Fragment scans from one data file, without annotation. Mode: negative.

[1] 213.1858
159.0103	383
131.0137	999

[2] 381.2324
218.0307	999
131.0138	697
130.0155	712
96.9606	373

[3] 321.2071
321.2117	945
311.1635	229
218.0307	999
130.0176	766
112.9859	434
96.9587	801

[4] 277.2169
255.2274	114
219.0260	921
131.0130	999

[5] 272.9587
272.9588	233
226.9653	163
174.9556	999
164.9277	203
158.9781	676
148.9490	125
146.9602	152
130.9660	509
114.9882	521
112.9852	126

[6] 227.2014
227.2010	999

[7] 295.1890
227.2010	999
159.0109	110

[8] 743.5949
405.2237	466
394.2976	339
390.1979	37
158.0136	63
112.9854	999

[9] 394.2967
394.2975	495
325.1824	68
248.9597	85
218.0305	173
217.0352	76
180.9720	182
131.0125	133
112.9854	999

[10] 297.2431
253.2153	999
219.0266	868

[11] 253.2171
253.2191	999
219.0268	564

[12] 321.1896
311.1675	240
253.2191	999
219.0268	564
218.0286	585
183.0104	347
131.0124	416
130.0166	390
112.9846	840
96.9600	331

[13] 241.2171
241.2154	867
131.0128	999
96.9600	638

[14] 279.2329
279.2327	999
130.0166	547

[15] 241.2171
241.2167	999
183.0129	288

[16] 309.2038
262.0368	104
241.2167	999
183.0129	288

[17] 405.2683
405.2694	220
262.0368	104
241.2167	999
183.0129	288
131.0132	316
112.9855	697

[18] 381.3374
381.3411	450
339.2026	191
325.1823	931
267.2324	156
219.0277	957
218.0308	999
130.0154	391

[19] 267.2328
96.9604	999

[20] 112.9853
112.9863	999

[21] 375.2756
256.2320	94
255.2318	999
218.0320	839
183.0112	465
131.0134	538
130.0176	334

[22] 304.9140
304.9141	328
288.9370	430
272.9588	233
226.9653	163
174.9556	999
164.9277	203
158.9781	676
146.9602	152
130.9660	509
114.9882	521

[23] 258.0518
183.0119	658
96.9588	999

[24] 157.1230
112.9853	999

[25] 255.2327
255.2327	673
131.0135	417
112.9853	999

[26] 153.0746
150.0553	999
107.0370	749

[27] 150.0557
150.0555	568
107.0370	385
91.0028	999

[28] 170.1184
170.1180	999
150.0555	141
137.0094	21
107.0370	96

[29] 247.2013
227.1741	90
220.1337	615
218.1191	999
190.1229	443
163.0636	250
106.0418	164

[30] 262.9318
262.9302	89
226.9656	112
174.9559	999
164.9275	188
158.9785	617
148.9493	164
146.9603	122
130.9662	512
114.9883	566
86.9763	68

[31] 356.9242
288.9370	296
226.9653	112
174.9556	999
164.9277	203
160.9765	92
158.9781	500
146.9602	152
130.9660	509
114.9882	397
112.9852	126

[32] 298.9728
295.9573	999
270.9431	226
268.9464	492
206.9825	178
204.9830	497
126.0116	100
121.0404	37
77.9654	261

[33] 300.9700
297.9542	578
295.9573	999
270.9431	226
268.9464	492
206.9825	178
204.9830	497
126.0116	100
121.0404	37
77.9654	261

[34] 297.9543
297.9548	670
295.9576	999
270.9435	200
268.9455	532
206.9831	206
204.9851	600
126.0114	136
121.0385	35
91.0034	370
77.9656	278

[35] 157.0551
157.0539	630
97.0521	999
91.0036	619

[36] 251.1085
157.0539	630
97.0521	999
91.0036	619

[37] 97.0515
97.0521	999
91.0036	619

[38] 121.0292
121.0279	999
118.0410	741

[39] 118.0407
118.0399	999

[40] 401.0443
401.0437	103
397.0047	999
395.0075	763

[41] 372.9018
226.9653	112
174.9556	999
164.9277	203
158.9781	500
146.9602	152
130.9660	509
120.9372	76
114.9882	397
112.9852	126
86.9766	90

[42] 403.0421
401.0437	103
397.0047	999
395.0075	905

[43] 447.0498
401.0437	83
397.0047	999
395.0075	731

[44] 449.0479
401.0437	83
397.0047	999
395.0075	731

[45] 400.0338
397.0041	966
395.0073	999
359.0281	142

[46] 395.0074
395.0065	999
361.0251	119
359.0298	163
112.9855	41

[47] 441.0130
441.0113	120
399.0005	286
397.0038	841
395.0065	999
361.0251	119
359.0298	163
112.9855	41

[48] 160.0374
151.0778	999

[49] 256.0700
151.0778	999

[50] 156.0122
156.0119	999
92.0502	124

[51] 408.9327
288.9370	296
226.9653	112
174.9556	999
164.9277	203
158.9781	500
146.9602	152
130.9660	509
114.9882	397
112.9852	126
86.9766	108

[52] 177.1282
177.1286	999
133.0641	30
123.0435	23

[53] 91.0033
91.0033	999

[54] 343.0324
263.1142	57
91.0031	999

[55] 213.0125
91.0035	999

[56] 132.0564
132.0565	999
91.0029	375

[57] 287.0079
287.0072	390
285.0103	999
206.9807	377
206.0365	99
205.9875	85
204.9837	957
144.0454	75
128.0085	52
126.0108	188
77.9650	221

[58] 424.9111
226.9653	112
174.9556	999
164.9277	203
158.9781	500
146.9602	152
130.9660	509
120.9372	76
114.9882	397
112.9852	126
86.9766	108

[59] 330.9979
330.9984	252
329.0005	657
287.0072	390
285.0103	999
206.9807	377
206.0365	99
205.9875	85
204.9837	957
126.0108	188
77.9650	221

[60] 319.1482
315.1492	643
275.1602	999
273.1403	713
271.1417	723
261.1173	501
235.0864	134
229.1083	410
203.1031	522
167.0727	586
